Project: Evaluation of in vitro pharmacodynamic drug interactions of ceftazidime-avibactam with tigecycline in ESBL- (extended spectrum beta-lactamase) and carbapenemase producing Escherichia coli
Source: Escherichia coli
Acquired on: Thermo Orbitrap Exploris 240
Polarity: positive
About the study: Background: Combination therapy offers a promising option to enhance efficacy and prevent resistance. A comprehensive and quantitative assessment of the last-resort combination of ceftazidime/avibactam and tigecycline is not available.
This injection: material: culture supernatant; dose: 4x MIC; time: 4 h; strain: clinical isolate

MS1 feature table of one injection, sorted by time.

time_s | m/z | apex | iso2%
856 | 428.7352 | 5.9e5 | -
857 | 718.8647 | 1.8e6 | -
857 | 84.0806 | 1.3e6 | -
857 | 186.1236 | 6.0e5 | -
857 | 347.1923 | 5.9e5 | -
857 | 222.6556 | 5.3e5 | -
858 | 86.0963 | 5.5e6 | -
858 | 130.0861 | 3.9e6 | -
858 | 163.1076 | 3.6e6 | -
858 | 72.0806 | 3.2e6 | -
858 | 333.1879 | 1.0e6 | 11
858 | 128.0704 | 9.1e5 | -
858 | 318.2133 | 8.7e5 | -
858 | 145.0970 | 7.0e5 | -
859 | 338.1820 | 3.7e6 | -
859 | 261.1556 | 7.8e5 | -
860 | 150.0581 | 3.2e6 | -
860 | 494.3081 | 7.4e5 | -
861 | 258.1447 | 1.3e6 | -
861 | 668.9929 | 1.1e6 | -
861 | 275.2075 | 7.3e5 | -
861 | 669.6613 | 6.3e5 | -
861 | 377.2029 | 5.6e5 | -
862 | 285.1654 | 1.7e6 | -
862 | 190.6181 | 1.5e6 | -
862 | 570.7851 | 7.6e5 | -
863 | 297.0479 | 2.1e6 | -
863 | 669.3272 | 1.1e6 | -
863 | 652.8198 | 8.2e5 | -
864 | 310.1759 | 3.1e6 | -
865 | 72.0806 | 6.5e6 | -
865 | 447.2305 | 1.2e6 | -
866 | 269.1606 | 6.6e5 | -
867 | 699.8511 | 1.0e6 | -
867 | 590.8063 | 8.8e5 | -
868 | 190.6181 | 2.2e6 | -
869 | 118.0861 | 3.8e6 | -
869 | 391.1934 | 1.7e6 | -
869 | 322.7078 | 1.1e6 | -
869 | 73.0840 | 1.1e6 | -
869 | 319.1722 | 8.9e5 | -
869 | 793.5027 | 6.6e5 | -
870 | 166.0861 | 5.4e6 | -
870 | 70.0650 | 3.8e6 | -
870 | 89.1072 | 2.4e6 | -
870 | 120.0654 | 2.4e6 | -
870 | 360.1986 | 2.1e6 | -
870 | 120.0806 | 1.5e6 | -
870 | 419.2372 | 6.9e5 | -
872 | 199.1314 | 4.7e6 | -
872 | 700.4089 | 5.5e5 | -
873 | 150.0582 | 2.9e6 | -
874 | 416.2976 | 5.9e6 | 3
874 | 208.6525 | 3.4e6 | -
874 | 314.0979 | 1.9e6 | -
874 | 551.3029 | 1.8e6 | -
874 | 84.0806 | 1.0e6 | -
874 | 259.1286 | 7.7e5 | -
874 | 607.3149 | 5.9e5 | -
874 | 298.1369 | 5.1e5 | -
874 | 305.1584 | 1.4e6 | -
874 | 277.1524 | 9.2e5 | -
874 | 251.1663 | 6.9e5 | -
874 | 547.2465 | 5.0e5 | -
876 | 120.0653 | 2.1e6 | -
877 | 86.0963 | 5.3e6 | -
877 | 166.0861 | 4.9e6 | -
877 | 266.1660 | 1.2e6 | -
877 | 639.8120 | 8.2e5 | -
877 | 222.6556 | 6.9e5 | -
878 | 218.1498 | 4.2e6 | -
878 | 130.0861 | 2.7e6 | -
879 | 276.1661 | 2.6e6 | -
879 | 216.1341 | 1.2e6 | -
879 | 235.1417 | 7.1e5 | -
880 | 100.0756 | 9.1e5 | -
880 | 74.0599 | 8.8e5 | -
881 | 363.1871 | 6.1e5 | -
882 | 291.1659 | 8.9e5 | -
883 | 531.3244 | 7.6e5 | -
883 | 494.2460 | 6.5e5 | -
884 | 166.0861 | 4.7e6 | -
884 | 503.3184 | 7.9e5 | -
884 | 828.4018 | 7.8e5 | -
885 | 402.2094 | 6.9e5 | -
885 | 427.0950 | 6.4e5 | -
886 | 275.1713 | 2.6e6 | -
886 | 303.1773 | 2.1e6 | -
887 | 388.2918 | 1.0e6 | -
888 | 248.1604 | 3.7e6 | -
888 | 316.6898 | 1.9e6 | -
888 | 84.0807 | 8.8e5 | -
888 | 720.8570 | 5.1e5 | -
888 | 632.3719 | 5.1e5 | -
889 | 480.2391 | 1.0e6 | -
890 | 147.1127 | 5.6e6 | -
890 | 262.1396 | 4.3e6 | -
890 | 719.8544 | 1.8e6 | -
890 | 433.2038 | 7.9e5 | -
890 | 287.1481 | 6.6e5 | -
890 | 573.2884 | 6.4e5 | 23
891 | 290.1457 | 5.5e6 | -
892 | 72.0806 | 4.0e6 | -
892 | 416.2978 | 1.6e6 | -
892 | 374.2760 | 1.4e6 | -
892 | 208.6526 | 1.1e6 | -
892 | 84.0806 | 9.4e5 | -
893 | 120.0654 | 2.1e6 | -
893 | 104.0705 | 1.9e6 | -
893 | 235.1419 | 5.1e5 | -
894 | 166.0861 | 4.7e6 | -
894 | 90.0548 | 2.2e6 | -
894 | 217.1182 | 1.1e6 | -
894 | 377.1665 | 6.4e5 | -
894 | 405.1978 | 6.3e5 | -
894 | 431.2358 | 5.4e5 | -
895 | 445.3130 | 6.6e5 | -
895 | 513.2719 | 6.4e5 | -
898 | 261.1556 | 8.5e5 | -
898 | 390.2094 | 5.5e5 | -
899 | 436.7326 | 7.9e5 | -
900 | 361.1829 | 2.1e6 | -
902 | 72.0806 | 3.4e6 | -
903 | 333.1766 | 5.9e5 | -
905 | 304.1613 | 5.7e6 | -
905 | 434.1767 | 9.2e5 | -
906 | 84.0806 | 8.9e5 | -
906 | 315.7001 | 6.8e5 | -
906 | 281.1513 | 5.9e5 | -
907 | 86.0963 | 5.3e6 | -
907 | 166.0861 | 4.8e6 | -
907 | 72.0806 | 3.5e6 | -
907 | 187.1076 | 1.5e6 | -
907 | 74.0599 | 9.1e5 | -
908 | 147.1126 | 4.5e6 | -
908 | 174.1348 | 2.9e6 | -
908 | 150.0581 | 2.7e6 | -
908 | 130.0861 | 2.0e6 | -
909 | 363.1872 | 6.2e5 | -
910 | 325.1603 | 9.8e5 | -
911 | 391.1822 | 6.8e5 | -
912 | 732.3518 | 9.0e5 | -
912 | 555.2882 | 6.6e5 | -
912 | 290.1457 | 5.9e5 | -
914 | 86.0963 | 5.0e6 | -
914 | 194.6494 | 1.2e6 | -
914 | 488.5707 | 6.9e5 | -
916 | 70.0650 | 3.5e6 | -
916 | 90.0548 | 2.1e6 | -
917 | 473.3441 | 1.3e6 | -
918 | 146.1286 | 2.0e6 | -
918 | 84.0806 | 8.6e5 | -
919 | 488.9052 | 5.6e5 | -
921 | 494.2460 | 8.5e5 | -
922 | 166.0861 | 4.5e6 | -
922 | 147.1126 | 4.1e6 | -
922 | 90.0548 | 2.2e6 | -
922 | 262.1508 | 1.1e6 | -
922 | 489.3390 | 7.1e5 | -
922 | 259.1707 | 5.1e5 | -
923 | 517.3340 | 2.2e6 | 4
923 | 499.7539 | 6.1e5 | -
923 | 70.0649 | 3.3e6 | -
923 | 703.0182 | 7.0e5 | -
924 | 383.2399 | 1.7e6 | -
924 | 433.2290 | 6.6e5 | -
925 | 86.0963 | 4.7e6 | -
926 | 86.0963 | 5.1e6 | -
926 | 234.1446 | 3.4e6 | -
927 | 147.1127 | 4.0e6 | -
927 | 72.0806 | 3.4e6 | -
927 | 436.7144 | 7.6e5 | -
928 | 90.0548 | 2.0e6 | -
928 | 555.2638 | 6.9e5 | -
929 | 703.3524 | 7.6e5 | -
929 | 116.0721 | 5.9e5 | -
930 | 462.2563 | 1.6e6 | -
931 | 166.0861 | 4.6e6 | -
932 | 100.0756 | 8.1e5 | -
933 | 215.6478 | 1.4e6 | -
933 | 273.0481 | 9.8e5 | -
933 | 208.6526 | 6.8e5 | -
934 | 416.2978 | 1.2e6 | -
934 | 381.2244 | 1.1e6 | -
935 | 547.2907 | 8.0e5 | -
938 | 293.1355 | 6.0e5 | -
940 | 186.1361 | 2.3e6 | -
940 | 618.8069 | 6.8e5 | -
941 | 100.0756 | 8.6e5 | -
942 | 86.0963 | 5.1e6 | -
942 | 582.2988 | 3.7e6 | -
943 | 186.1362 | 3.6e6 | -
943 | 84.0806 | 6.5e5 | -
943 | 704.8491 | 5.1e5 | -
944 | 194.6495 | 6.5e6 | -
946 | 402.2822 | 2.4e6 | -
947 | 201.6447 | 1.1e6 | -
947 | 458.7276 | 6.1e5 | -
951 | 74.0599 | 8.6e5 | -
952 | 72.0807 | 3.4e6 | -
952 | 70.0650 | 3.3e6 | -
952 | 150.0582 | 2.7e6 | -
952 | 120.0654 | 2.2e6 | -
952 | 90.0548 | 2.1e6 | -
952 | 104.0705 | 1.8e6 | -
953 | 166.0861 | 4.9e6 | -
953 | 179.1283 | 8.5e5 | -
954 | 86.0963 | 5.2e6 | -
954 | 526.2979 | 3.9e6 | 4
954 | 187.6416 | 3.8e6 | -
955 | 271.6614 | 5.5e5 | -
956 | 263.6527 | 9.0e5 | -
957 | 72.0806 | 3.3e6 | -
957 | 150.0582 | 2.7e6 | -
957 | 84.0806 | 7.1e5 | -
957 | 374.2600 | 6.4e5 | -
958 | 86.0963 | 5.2e6 | -
958 | 118.0861 | 3.6e6 | -
958 | 70.0650 | 3.4e6 | -
958 | 90.0548 | 2.2e6 | -
958 | 396.2579 | 6.0e5 | -
958 | 179.1284 | 3.5e6 | -
958 | 147.1126 | 3.3e6 | -
958 | 381.2242 | 2.1e6 | -
958 | 246.1810 | 1.6e6 | -
958 | 375.2730 | 1.4e6 | -
958 | 191.1158 | 5.0e5 | -
959 | 72.0807 | 2.8e6 | -
959 | 461.3078 | 6.4e5 | -
961 | 225.1444 | 5.1e5 | -
962 | 250.6574 | 5.4e5 | -
963 | 86.0963 | 5.0e6 | -
965 | 147.1127 | 3.0e6 | -
967 | 201.6447 | 2.6e6 | -
968 | 72.0806 | 3.1e6 | -
969 | 402.2821 | 4.3e6 | 2
970 | 234.0607 | 2.4e6 | -
970 | 284.1715 | 1.4e6 | -
970 | 146.0446 | 9.3e5 | -
970 | 216.0501 | 7.1e5 | -
972 | 147.1127 | 3.0e6 | -
973 | 192.0865 | 5.4e5 | -
974 | 461.3079 | 7.4e5 | -
975 | 86.0963 | 4.7e6 | -
975 | 674.8386 | 7.9e5 | -
977 | 316.1670 | 5.2e5 | -
977 | 559.2648 | 5.2e5 | -
979 | 150.0582 | 2.5e6 | -
979 | 117.0739 | 9.5e5 | -
979 | 309.1718 | 7.0e5 | -
980 | 388.2917 | 1.1e6 | -
980 | 433.2292 | 7.4e5 | -
981 | 86.0963 | 4.8e6 | -
981 | 118.0861 | 3.5e6 | -
983 | 312.1777 | 3.9e6 | -
983 | 156.5924 | 9.1e5 | -
984 | 147.1127 | 2.7e6 | -
985 | 150.0582 | 2.6e6 | -
986 | 72.0806 | 3.1e6 | -
987 | 86.0963 | 4.8e6 | -
987 | 166.0861 | 4.3e6 | -
990 | 447.2348 | 3.1e6 | 3
990 | 117.0738 | 1.1e6 | -
991 | 86.0963 | 5.0e6 | -
992 | 166.0861 | 4.4e6 | -
992 | 438.2708 | 9.7e5 | -
993 | 374.2759 | 5.2e6 | 2
993 | 72.0807 | 3.1e6 | -
993 | 90.0548 | 2.0e6 | -
995 | 266.1610 | 1.4e6 | -
996 | 90.0548 | 1.9e6 | -
996 | 285.1687 | 7.3e5 | -
996 | 86.0963 | 5.4e6 | -
996 | 166.0860 | 4.4e6 | -
996 | 70.0650 | 3.4e6 | -
996 | 72.0806 | 3.3e6 | -
996 | 150.0581 | 2.6e6 | -
997 | 120.0654 | 2.0e6 | -
997 | 413.2140 | 1.7e6 | -
998 | 207.1106 | 5.1e5 | -
1000 | 110.0086 | 3.6e6 | -
1000 | 150.0582 | 2.4e6 | -
1002 | 152.0359 | 1.7e6 | 6
1002 | 265.0154 | 1.5e6 | 30
1002 | 128.0191 | 1.4e6 | 14
1002 | 123.0402 | 1.0e6 | -
1002 | 169.0457 | 9.5e5 | 16
1002 | 111.0094 | 5.4e5 | -
1003 | 241.9995 | 1.6e6 | 23
1003 | 223.9889 | 1.4e6 | 33
1003 | 112.0061 | 6.1e5 | -
1005 | 166.0861 | 4.5e6 | -
1005 | 150.0582 | 2.4e6 | -
1005 | 73.5317 | 6.0e5 | -
1006 | 74.0599 | 8.1e5 | -
1006 | 84.0806 | 5.5e5 | -
1007 | 70.0650 | 3.2e6 | -
1007 | 100.0756 | 8.1e5 | -
1008 | 150.0582 | 2.4e6 | -
1014 | 72.0806 | 3.0e6 | -
1016 | 147.1126 | 2.3e6 | -
1017 | 413.2252 | 1.6e6 | -
1018 | 150.0581 | 2.6e6 | -
1019 | 72.0806 | 3.1e6 | -
1019 | 284.1795 | 6.1e5 | -
1019 | 84.0806 | 5.5e5 | -
1021 | 156.0766 | 3.5e6 | -
1021 | 285.1687 | 1.9e6 | -
1021 | 266.1610 | 1.6e6 | -
1021 | 306.1534 | 1.3e6 | -
1021 | 683.8236 | 7.7e5 | -
1021 | 567.3355 | 5.3e5 | -
1021 | 322.1273 | 5.2e5 | -
1022 | 118.0861 | 3.6e6 | -
1023 | 147.1126 | 2.6e6 | -
1024 | 150.0582 | 2.7e6 | -
1024 | 84.0806 | 5.8e5 | -
1025 | 166.0861 | 4.7e6 | -
1025 | 132.0653 | 1.1e6 | -
1026 | 369.1991 | 6.5e5 | 10
1027 | 147.1126 | 2.4e6 | -
1028 | 72.0806 | 3.0e6 | -
1029 | 491.7873 | 8.4e5 | -
1031 | 86.0963 | 5.0e6 | -
1037 | 86.0963 | 5.0e6 | -
1037 | 100.0756 | 8.0e5 | -
1040 | 118.0861 | 3.4e6 | -
1041 | 74.0599 | 7.5e5 | -
1042 | 404.2502 | 1.4e6 | -
1045 | 86.0963 | 4.8e6 | -
1045 | 72.0806 | 3.0e6 | -
1046 | 132.0654 | 9.9e5 | -
1048 | 70.0650 | 3.1e6 | -
1048 | 72.0806 | 2.9e6 | -
1048 | 147.1127 | 2.3e6 | -
1048 | 90.0548 | 2.0e6 | -
1048 | 376.2552 | 8.6e5 | -
1049 | 86.0963 | 4.8e6 | -
1050 | 438.2708 | 2.7e6 | 3
1051 | 90.0548 | 2.0e6 | -
1052 | 166.0861 | 4.3e6 | -
1052 | 70.0650 | 3.2e6 | -
1052 | 104.0705 | 1.7e6 | -
1052 | 132.0653 | 9.7e5 | -
1052 | 219.6391 | 6.9e5 | -
1053 | 100.0755 | 7.4e5 | -
1054 | 150.0581 | 2.8e6 | -
1054 | 102.0548 | 6.1e5 | -
1054 | 84.0806 | 5.2e5 | -
1055 | 86.0963 | 4.8e6 | -
1055 | 118.0861 | 3.5e6 | -
1055 | 72.0806 | 2.8e6 | -
1056 | 90.0548 | 2.0e6 | -
1057 | 100.0756 | 8.1e5 | -
1057 | 74.0599 | 7.8e5 | -
1058 | 86.0963 | 4.7e6 | -
1060 | 166.0860 | 4.4e6 | -
1060 | 118.0861 | 3.7e6 | -
1060 | 90.0548 | 2.0e6 | -
1063 | 86.0963 | 4.4e6 | -
1067 | 166.0860 | 4.5e6 | -
1067 | 90.0548 | 2.2e6 | -
1067 | 132.0653 | 9.9e5 | -
1067 | 74.0599 | 7.8e5 | -
1067 | 102.0548 | 5.8e5 | -
1068 | 72.0806 | 2.7e6 | -
1069 | 120.0653 | 2.0e6 | -
1069 | 147.1126 | 1.7e6 | -
1071 | 72.0806 | 2.8e6 | -
1072 | 166.0860 | 4.8e6 | -
1072 | 130.0861 | 1.1e6 | -
1072 | 100.0756 | 7.6e5 | -
1073 | 86.0963 | 4.9e6 | -
1073 | 118.0861 | 3.6e6 | -
1073 | 70.0650 | 3.3e6 | -
1073 | 72.0806 | 3.0e6 | -
1075 | 90.0548 | 2.2e6 | -
1076 | 120.0653 | 2.1e6 | -
1076 | 147.1126 | 1.6e6 | -
1076 | 74.0599 | 7.1e5 | -
1077 | 102.0548 | 6.3e5 | -
1078 | 131.1177 | 5.9e5 | -
1078 | 90.0548 | 2.3e6 | -
1078 | 100.0755 | 7.9e5 | -
1081 | 118.0861 | 3.3e6 | -
1081 | 70.0650 | 3.2e6 | -
1081 | 74.0599 | 7.6e5 | -
1081 | 100.0756 | 7.3e5 | -
1085 | 90.0548 | 2.2e6 | -
1087 | 72.0806 | 2.6e6 | -
1089 | 118.0861 | 3.2e6 | -
1090 | 120.0806 | 1.4e6 | -
1090 | 102.0548 | 6.1e5 | -
1091 | 74.0599 | 7.1e5 | -
1091 | 100.0756 | 6.9e5 | -
1092 | 166.0860 | 4.7e6 | -
1092 | 118.0861 | 3.3e6 | -
1092 | 90.0548 | 2.2e6 | -
1093 | 120.0654 | 2.0e6 | -
1094 | 86.0963 | 3.7e6 | -
